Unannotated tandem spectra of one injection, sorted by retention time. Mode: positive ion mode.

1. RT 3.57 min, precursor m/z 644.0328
86.0965	37
178.0763	33
190.9757	44
207.9810	36
216.0224	36
227.2189	36
243.9684	51
253.1971	33
287.1279	38
306.0109	36
337.1000	100
415.9825	41
430.8010	58
443.0502	56
461.0525	39
482.1945	33
582.0124	56
606.7547	38
622.0123	37
641.0093	81
641.3582	49
641.5214	49

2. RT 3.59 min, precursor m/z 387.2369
107.0872	9
139.0147	8
173.0715	7
194.0453	8
195.0082	7
200.1481	8
220.9591	9
238.0003	7
262.8798	7
272.1764	8
285.9784	9
296.8113	10
316.6585	10
320.0134	7
321.1831	8
335.0947	8
342.1063	11
351.0865	10
353.2436	8
355.1584	8
385.2105	7
387.2367	100

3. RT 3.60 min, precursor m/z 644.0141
145.0617	5
166.0938	6
213.0431	5
225.0838	5
267.0557	7
285.1109	5
315.1171	7
329.1613	5
337.1009	8
364.9846	5
399.0848	5
428.7061	6
430.9111	5
487.5515	6
494.0066	6
582.0373	5
593.5555	6
602.0328	9
635.9916	5
641.0004	9
641.4958	12
644.0145	100

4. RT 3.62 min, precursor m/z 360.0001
105.0338	27
154.0622	7
163.0767	100
165.0795	4
176.0768	6
207.0676	7
207.1266	5
229.1738	4
234.9726	4
263.1626	5
265.0208	5
285.0702	5
288.9301	6
297.0562	5
304.0459	4
310.0667	4
332.8880	5
341.0453	5
341.1847	4

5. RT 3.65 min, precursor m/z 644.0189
113.1504	6
149.0599	26
171.0573	6
205.0081	5
231.9667	6
232.9674	6
334.1018	6
365.1403	7
371.0734	5
407.0340	6
415.3076	6
462.1503	6
465.2291	6
470.9456	7
482.4250	9
516.0459	5
527.1765	6
563.2516	5
591.2798	5
602.0300	9
641.0104	8
644.0108	100

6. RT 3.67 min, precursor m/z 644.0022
145.0482	7
149.0614	8
153.0423	7
193.8914	7
197.0166	8
229.0728	8
273.9018	8
287.0056	9
290.1430	9
315.1331	7
316.1238	10
328.2391	8
337.1081	16
392.0892	8
444.8187	7
576.4894	7
600.0740	7
602.0146	16
622.0109	7
640.9974	17
641.5143	7
644.0093	100

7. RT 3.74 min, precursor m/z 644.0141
120.0741	4
142.9431	4
241.9402	5
315.1257	5
316.8886	6
329.1516	8
334.0997	5
337.1000	11
339.0940	4
345.0718	5
407.4337	5
411.2098	4
452.1019	4
525.4487	5
531.2317	6
544.9167	6
582.0157	7
582.5344	5
603.0391	6
641.0135	13
641.3252	14
644.0094	100

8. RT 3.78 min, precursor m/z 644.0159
143.1026	6
149.0572	7
177.0646	6
243.9413	5
247.9331	5
252.0680	5
257.9400	4
319.0435	6
327.1426	8
332.1409	5
334.0958	13
337.1020	12
385.1272	5
402.1818	6
407.0668	5
410.1314	5
480.9776	6
486.6920	6
603.0377	6
640.9980	17
641.4894	5
644.0079	100

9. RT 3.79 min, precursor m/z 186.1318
93.0424	11
107.0528	8
127.0903	17
134.9815	10
145.1039	8
147.0466	8
149.1328	12
162.0071	16
163.1149	100
163.2023	11
163.9398	5
164.1153	5
164.9741	8
167.1403	10
168.1478	11
172.9149	10
177.0179	12
181.1223	23
182.1299	9
186.1298	23

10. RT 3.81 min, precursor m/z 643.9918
149.0594	62
158.0865	58
228.8461	64
233.0341	67
241.1131	76
258.9377	80
264.9929	87
285.0720	62
323.0925	76
334.0935	71
359.9653	82
448.8929	58
455.6891	62
483.0016	73
486.2390	62
514.4755	78
522.9500	60
580.0350	64
584.0447	60
602.0129	87
618.9736	58
622.0213	100

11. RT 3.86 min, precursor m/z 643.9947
135.0281	54
149.0634	59
160.9894	46
187.0772	52
314.0016	56
315.1198	44
331.1973	50
334.0932	59
337.0731	46
337.0974	44
360.9386	56
376.2004	59
383.2683	54
392.7884	46
423.4111	78
472.3042	54
537.8616	56
595.5361	46
602.0234	72
641.0248	100
641.2560	46
641.4943	76

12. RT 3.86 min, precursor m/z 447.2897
85.0081	7
105.0354	5
132.0654	5
133.0439	7
159.1050	6
173.0674	6
200.1666	5
252.1490	5
291.1369	8
316.9308	6
320.9793	8
323.1039	5
337.1089	11
356.0909	7
362.8450	5
377.2113	7
407.0526	18
421.7205	7
436.9597	11
445.2235	10
445.2903	9
447.2907	100

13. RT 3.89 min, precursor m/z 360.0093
103.9166	13
105.0201	10
105.0355	10
106.0385	6
113.0967	6
136.0054	6
137.0778	10
163.0752	100
169.0760	8
176.0855	8
190.9951	6
221.0702	8
227.9213	7
246.9895	6
255.1454	9
272.0985	11
280.0926	8
289.0173	9
303.1512	7
319.0719	8
339.6753	8
358.1931	8

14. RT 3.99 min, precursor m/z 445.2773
131.0096	7
137.0576	13
145.0258	7
187.9955	6
197.0076	9
233.0123	10
241.0192	6
250.9380	9
271.0699	6
302.9676	7
302.9984	9
337.2188	7
353.1770	6
359.9987	9
360.8251	6
398.8356	7
400.9432	7
407.0726	8
419.6723	10
425.0736	6
443.3279	8
445.2756	100

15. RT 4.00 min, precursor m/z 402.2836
97.0970	11
121.1019	10
137.1326	15
141.0197	11
156.1426	11
163.0745	19
218.0984	13
325.1969	10
334.1052	13
335.9626	10
356.9829	15
357.9968	11
358.9789	16
371.0011	12
375.9674	11
376.9959	24
382.0066	10
383.1608	12
385.1618	14
387.1377	12
400.0715	10
402.2827	100

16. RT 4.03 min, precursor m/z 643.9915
145.0253	58
152.0228	60
183.1148	58
218.1112	62
221.1211	62
281.2205	67
283.0300	69
283.1063	58
287.1416	62
293.2180	71
317.1344	78
334.0971	62
355.2615	67
498.1162	60
516.0674	60
517.1398	71
559.9638	78
560.2691	87
567.8241	64
582.0563	71
640.9860	100
641.5060	78

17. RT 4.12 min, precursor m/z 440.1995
99.0879	12
105.0337	6
126.0665	7
137.0599	7
149.0574	7
161.0576	8
177.0530	100
178.0587	7
185.9613	6
208.1305	6
215.0146	11
215.0708	7
238.9517	7
275.1380	7
303.7649	7
308.0759	12
309.0660	11
319.0092	7
356.4299	13
376.9161	9
407.0551	8
426.3179	7

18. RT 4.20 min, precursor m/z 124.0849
83.0628	7
84.9594	13
124.0866	100

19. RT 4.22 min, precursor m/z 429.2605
99.0766	5
131.0028	4
143.0721	4
149.0589	5
163.0740	4
176.1528	4
185.0240	4
200.0614	4
215.0214	5
233.0904	5
241.1302	6
249.0300	4
273.1174	4
293.1901	5
311.1975	5
340.2206	4
352.1304	5
364.1187	5
381.1879	5
387.0322	6
406.0157	5
429.2555	100

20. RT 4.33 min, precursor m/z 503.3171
106.0371	7
117.0869	8
134.9999	9
149.0211	7
149.0609	10
170.0063	13
177.0050	8
191.1309	7
231.1724	7
233.1773	9
242.9687	7
270.0368	8
279.1917	7
359.1960	7
369.1766	7
407.0582	7
411.9867	7
438.4312	8
444.0544	9
462.8710	8
475.0209	7
503.3175	100

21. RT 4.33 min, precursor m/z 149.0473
77.0364	11
93.0724	9
105.0117	10
105.0338	100
106.0367	8
107.9486	8
118.9093	6
122.0433	8
130.0856	14

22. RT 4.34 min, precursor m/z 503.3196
86.0957	6
197.0089	6
215.1394	13
229.0627	9
267.0988	6
279.7330	9
286.0309	6
322.1791	7
345.2285	6
352.1942	8
365.1268	8
377.0286	12
387.9115	6
417.0858	18
438.1777	8
452.1705	10
457.2195	6
479.0486	9
501.2198	7
501.2654	8
501.5552	11
503.3210	100

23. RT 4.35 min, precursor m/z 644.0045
137.0502	10
156.9882	7
196.8822	8
237.0250	9
267.1025	10
268.9204	8
295.1870	9
320.1131	9
338.1132	12
354.9004	9
360.8077	9
362.9991	8
429.3410	9
477.0186	11
502.2013	7
547.0630	9
552.6042	10
611.2106	9
622.0204	9
641.0115	8
641.4907	9
644.0125	100

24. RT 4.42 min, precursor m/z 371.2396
99.0452	42
149.0566	62
163.0733	56
171.1180	56
183.9527	59
209.9498	44
213.1604	47
247.9284	100
251.9241	44
254.1643	53
269.9336	44
270.2380	45
300.1433	42
308.0224	47
316.9475	44
338.0098	53
349.6932	64
358.0201	74
360.0117	91
364.9330	42
369.1972	52
369.2624	79

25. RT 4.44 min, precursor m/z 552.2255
128.9890	9
189.1405	12
205.9844	11
214.0372	13
234.0622	10
240.0621	11
281.1447	11
301.1410	9
337.1013	34
360.8267	9
395.2269	12
396.2264	10
407.0476	13
413.2342	33
449.2551	11
493.1845	17
498.2745	12
511.2007	15
529.2168	100
530.2148	14
547.2131	16
549.6623	11

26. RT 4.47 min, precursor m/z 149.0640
88.0816	9
105.0335	100
122.0691	5
132.1023	6
136.9288	7

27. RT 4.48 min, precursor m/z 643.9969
184.0042	51
211.2117	43
213.7813	51
254.9751	41
291.8788	53
311.1528	39
337.0964	100
361.2261	39
365.1021	37
366.1679	49
380.1569	50
401.0081	49
413.1061	47
413.2372	51
469.0454	76
521.2883	66
529.1296	40
563.1656	41
569.0228	41
594.1868	53
640.9985	59
642.0010	41

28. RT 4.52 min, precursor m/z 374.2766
145.1005	6
159.1169	5
185.1320	5
213.1630	6
227.1789	4
239.1788	9
245.1530	6
254.2022	7
337.2520	5
355.2632	100
356.2654	28
374.2752	9

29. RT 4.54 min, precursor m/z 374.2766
145.1005	4
159.1157	6
199.1476	5
213.1635	7
227.1796	6
239.1793	10
245.1534	6
254.2020	5
337.2511	5
355.2626	100
356.2657	26
374.2769	10

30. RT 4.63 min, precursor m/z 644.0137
134.0125	9
149.0589	28
157.9732	9
167.0914	9
218.0039	12
263.8876	10
279.0223	11
292.8415	9
331.3735	12
335.1036	12
337.1082	11
354.8784	10
389.0924	9
400.0162	9
420.6741	13
436.1127	11
467.2340	15
534.1590	11
581.2899	9
640.9995	18
641.3353	13
644.0056	100

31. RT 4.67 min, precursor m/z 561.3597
118.0941	8
164.9201	5
175.1357	5
182.0767	6
197.0800	5
202.9493	6
229.1169	7
254.0999	9
259.1685	6
267.0554	9
269.9542	5
315.2624	5
337.0998	8
343.1266	5
367.3366	7
386.0108	6
408.8242	6
431.0043	5
448.1664	5
479.9631	5
529.8329	7
561.3617	100

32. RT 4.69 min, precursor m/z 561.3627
117.0889	7
149.1376	10
159.1133	7
178.9972	7
219.2102	8
228.1015	9
268.0736	14
285.2343	8
298.9620	7
332.1259	8
337.1090	14
356.9623	8
367.3568	8
385.3469	8
427.1777	9
446.6989	10
515.2184	7
522.0269	8
523.0285	8
538.7966	9
547.5893	7
561.3621	100

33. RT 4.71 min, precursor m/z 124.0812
82.9254	81
83.0550	100
84.9603	73

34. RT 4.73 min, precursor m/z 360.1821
82.0764	7
105.0358	7
113.1316	8
117.9811	7
152.0181	8
155.0685	8
163.0743	100
165.0750	7
180.8785	7
211.0771	8
217.1976	11
219.1704	8
235.0574	10
249.1898	9
250.9402	8
329.9515	7
333.1326	9
334.9055	8
337.2014	8
349.9585	9
356.9574	7
358.0100	14

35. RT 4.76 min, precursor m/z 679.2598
337.1039	41
338.1055	10
365.1358	100
366.1398	25
367.1397	4

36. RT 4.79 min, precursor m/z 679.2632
337.1037	47
338.1127	10
365.1369	100
366.1383	29

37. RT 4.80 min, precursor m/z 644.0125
136.0764	6
149.0605	9
183.0446	6
189.1322	6
271.0464	6
286.9828	6
291.0109	5
305.1464	6
337.1044	6
379.7081	6
499.1957	5
520.0067	5
532.0193	6
541.8176	6
566.6310	5
578.9586	5
597.2237	7
602.0148	6
617.9678	6
640.9993	5
642.3419	6
644.0070	100

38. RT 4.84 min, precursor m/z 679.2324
337.1059	67
338.1060	8
365.0891	7
365.1354	100
366.1378	27
367.1452	6

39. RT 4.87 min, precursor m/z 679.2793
337.1031	43
338.1076	11
339.1116	5
365.1348	100
366.1413	20
367.1458	5

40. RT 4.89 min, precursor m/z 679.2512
337.0434	4
337.1029	72
338.1090	12
365.1373	100
366.1431	29
367.1396	9

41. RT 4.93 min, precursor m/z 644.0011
184.0840	12
197.0145	9
300.0856	10
331.4041	10
335.0953	10
337.0935	15
380.8774	14
399.0530	10
403.3002	9
415.3177	8
421.1107	10
449.3392	9
459.5129	9
464.2121	9
490.8967	9
586.3201	9
600.5649	9
609.3251	9
609.9292	11
619.1423	8
640.9863	15
644.0099	100

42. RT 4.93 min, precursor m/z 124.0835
84.9614	79
96.0879	100
97.0666	62
106.0650	66

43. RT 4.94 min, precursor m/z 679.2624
337.1038	66
338.1103	12
365.1356	100
366.1367	27
367.1363	5

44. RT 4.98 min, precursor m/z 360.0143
77.0344	7
105.0286	5
134.1076	7
137.1317	4
145.0605	7
151.0966	4
159.0889	5
163.0725	100
164.0807	12
195.9967	7
196.8765	5
203.0927	6
242.9511	7
244.1013	5
248.0975	8
265.1462	5
267.0489	5
270.9130	6
271.1423	7
295.9619	5
301.0309	7
358.3051	6

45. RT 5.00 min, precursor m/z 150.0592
77.0299	10
88.0353	9
105.0327	100
119.0332	13
124.0795	12
135.0881	9
140.9460	9
146.0286	13
148.1200	15

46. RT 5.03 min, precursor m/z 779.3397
189.1096	5
268.8622	5
299.9981	8
301.0694	5
337.1001	6
365.1378	10
376.9271	5
395.0069	7
407.0702	6
433.4609	5
437.1907	100
437.9022	6
438.1976	23
439.1985	10
439.3555	5
484.9986	5
498.0720	6
622.0240	5
716.9378	6
716.9861	5
734.3965	5
742.9943	6

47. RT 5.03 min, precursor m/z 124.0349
99.9445	46
116.9753	76
124.0354	100

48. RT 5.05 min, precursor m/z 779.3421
162.0645	10
171.1158	11
257.1595	9
299.1391	17
337.1106	8
385.9965	8
436.9505	10
437.1917	100
438.1979	23
439.2138	17
463.9392	8
485.1520	8
524.1548	8
527.0859	9
540.3391	10
586.9336	9
594.9612	8
600.6655	7
610.2576	9
633.3813	10
730.1836	8
773.5985	9

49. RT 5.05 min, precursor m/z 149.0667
78.9213	7
81.0339	5
105.0339	100
121.0286	6
124.0141	6
130.0836	9
135.0765	4
139.9790	8

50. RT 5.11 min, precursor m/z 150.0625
77.0408	25
81.0275	15
81.0697	10
105.0348	93
106.0303	11
131.9258	11
133.0861	15
150.0642	100

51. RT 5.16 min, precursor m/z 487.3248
120.0778	6
127.1503	7
140.0693	7
197.0113	8
271.8120	7
308.1251	7
309.9439	7
313.2698	7
379.1621	6
411.2009	14
428.2103	7
429.2038	13
429.2350	10
430.0027	6
431.2435	13
447.2278	8
448.2253	8
449.2594	10
465.2528	7
484.3040	7
485.3065	6
487.3205	100

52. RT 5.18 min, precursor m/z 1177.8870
357.2787	100
358.2817	25
359.2829	5
375.2905	7
785.5928	28
786.5953	15
787.5982	4

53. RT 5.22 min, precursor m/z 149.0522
105.0339	100
106.0407	20
122.0510	8
123.9686	8
126.9903	12
132.0917	8
137.0069	7

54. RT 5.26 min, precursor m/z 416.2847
85.0291	16
119.0828	14
121.1005	13
127.1101	14
149.1310	9
175.1492	7
199.1237	8
270.1603	7
276.2082	7
304.2346	9
357.2768	66
358.2794	23
359.2711	7
361.1036	8
365.3312	11
369.0569	7
375.2841	8
379.2553	7
383.3299	18
383.3588	9
414.3144	9
416.2835	100

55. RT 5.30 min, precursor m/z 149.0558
95.0498	2
105.0333	15
106.0345	3
129.0601	1
132.0544	1
141.9524	1
149.0592	100

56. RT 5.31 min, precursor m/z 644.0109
135.0314	8
183.0746	6
191.1100	9
201.0373	9
213.0483	6
245.9315	6
281.0102	7
281.9565	7
313.0204	6
334.0804	6
337.1003	8
419.1113	7
425.9918	8
438.2629	6
444.9371	6
450.9510	9
457.6731	7
460.5294	7
596.8914	6
623.8682	6
641.4956	7
644.0125	100

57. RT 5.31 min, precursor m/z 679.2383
337.1031	58
338.1060	10
365.1367	100
366.1443	17
677.4382	8

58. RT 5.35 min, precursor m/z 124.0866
123.0519	4
123.0923	18
123.8452	5
123.9659	4
124.0394	13
124.0864	100

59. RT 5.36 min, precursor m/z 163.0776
95.0477	6
101.0939	5
105.0326	72
110.9708	8
123.0803	14
139.9809	8
153.0165	6
156.9966	7
163.0756	100

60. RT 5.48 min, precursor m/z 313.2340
105.0333	4
149.0590	100
150.0639	12
313.2336	30

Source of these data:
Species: Homo sapiens
MS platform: impact
Preparation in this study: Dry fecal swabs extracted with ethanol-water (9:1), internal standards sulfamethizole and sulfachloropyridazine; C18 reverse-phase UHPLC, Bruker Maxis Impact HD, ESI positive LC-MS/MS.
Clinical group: healthy
Material: feces
Extract: ethanol-water (9:1)
Time: day 12
Method: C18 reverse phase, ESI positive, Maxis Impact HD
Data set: Malawi Legume Study
Accession: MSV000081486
